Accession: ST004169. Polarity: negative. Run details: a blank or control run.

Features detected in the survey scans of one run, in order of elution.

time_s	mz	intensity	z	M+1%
1407	306.0366	1.5e5	-	-
1407	199.1326	1.4e5	-	-
1407	123.0015	1.4e5	-	-
1409	237.0043	1.8e5	-	-
1409	255.0263	1.3e5	-	-
1409	304.0211	1.2e5	-	-
1409	170.9953	1.2e5	-	-
1411	99.0185	1.4e5	-	-
1411	232.0253	1.3e5	-	-
1411	218.0232	1.2e5	-	-
1411	296.0424	9.1e4	-	-
1411	216.0037	8.6e4	-	-
1413	310.9890	1.2e5	-	-
1415	136.0082	1.8e5	-	-
1415	180.0032	1.7e5	-	-
1415	245.0207	1.7e5	-	-
1415	208.0386	1.6e5	-	-
1415	228.2038	1.4e5	-	-
1415	130.0494	1.3e5	-	-
1415	138.9364	1.3e5	-	-
1415	82.0284	1.3e5	-	-
1415	183.5036	1.2e5	-	-
1415	157.9637	1.2e5	-	-
1415	215.0196	1.1e5	-	-
1417	250.1438	1.6e5	-	-
1417	278.0070	1.3e5	-	-
1419	169.1218	1.4e5	-	-
1419	254.0419	1.1e5	-	-
1419	189.0037	9.1e4	-	-
1421	213.9880	1.5e5	-	-
1421	260.0417	1.4e5	-	-
1422	122.0062	1.5e5	-	-
1422	182.9627	1.3e5	-	-
1422	212.0096	1.2e5	-	-
1424	245.5127	1.8e5	-	-
1426	381.2014	1.7e5	-	-
1426	284.0316	1.7e5	-	-
1426	220.0363	1.3e5	-	-
1426	273.0886	1.3e5	-	-
1426	146.0174	1.0e5	-	-
1428	200.1723	1.7e5	-	-
1428	188.0041	1.6e5	-	-
1428	259.0094	1.3e5	-	-
1430	89.0360	1.6e5	-	-
1430	156.0651	1.5e5	-	-
1430	269.2474	1.3e5	-	-
1430	255.0260	1.3e5	-	-
1432	218.0233	1.5e5	-	-
1432	77.0130	1.4e5	-	-
1432	237.0902	1.3e5	-	-
1432	347.0462	1.3e5	-	-
1434	125.0128	1.0e5	-	-
1436	128.0702	1.7e5	-	-
1436	149.0593	1.6e5	-	-
1436	151.0084	1.5e5	-	-
1436	207.0178	1.4e5	-	-
1438	112.0501	1.8e5	-	-
1438	249.9996	1.7e5	-	-
1438	109.9980	1.2e5	-	-
1440	237.5208	1.5e5	-	-
1440	215.0911	1.3e5	-	-
1440	231.0250	1.2e5	-	-
1442	274.0473	1.8e5	-	-
1442	315.0371	1.8e5	-	-
1442	158.0807	1.5e5	-	-
1442	294.1780	1.3e5	-	-
1442	177.0404	1.3e5	-	-
1444	268.0101	1.8e5	-	-
1444	213.1484	1.4e5	-	-
1444	331.0309	1.4e5	-	-
1444	253.2162	1.2e5	-	-
1444	132.9371	1.2e5	-	-
1444	291.0260	1.2e5	-	-
1446	175.5117	1.8e5	-	-
1448	395.0454	1.2e5	-	-
1448	324.0262	1.1e5	-	-
1450	107.0235	1.8e5	-	-
1450	151.0497	1.4e5	-	-
1450	297.1518	1.3e5	-	-
1450	201.0755	1.3e5	-	-
1450	260.0417	1.3e5	-	-
1450	205.1585	1.1e5	-	-
1452	90.0082	1.8e5	-	-
1452	269.2475	1.8e5	-	-
1452	216.0152	1.7e5	-	-
1452	346.0321	1.5e5	-	-
1452	290.0417	1.2e5	-	-
1452	342.0476	9.0e4	-	-
1454	110.0345	1.6e5	-	-
1454	195.5092	1.5e5	-	-
1454	147.0189	1.4e5	-	-
1454	102.0181	1.4e5	-	-
1454	149.9751	1.2e5	-	-
1454	211.0076	1.0e5	-	-
1456	101.0341	1.7e5	-	-
1456	237.0155	1.6e5	-	-
1456	178.0193	1.5e5	-	-
1456	156.0651	1.4e5	-	-
1457	152.0113	1.7e5	-	-
1457	185.0284	1.4e5	-	-
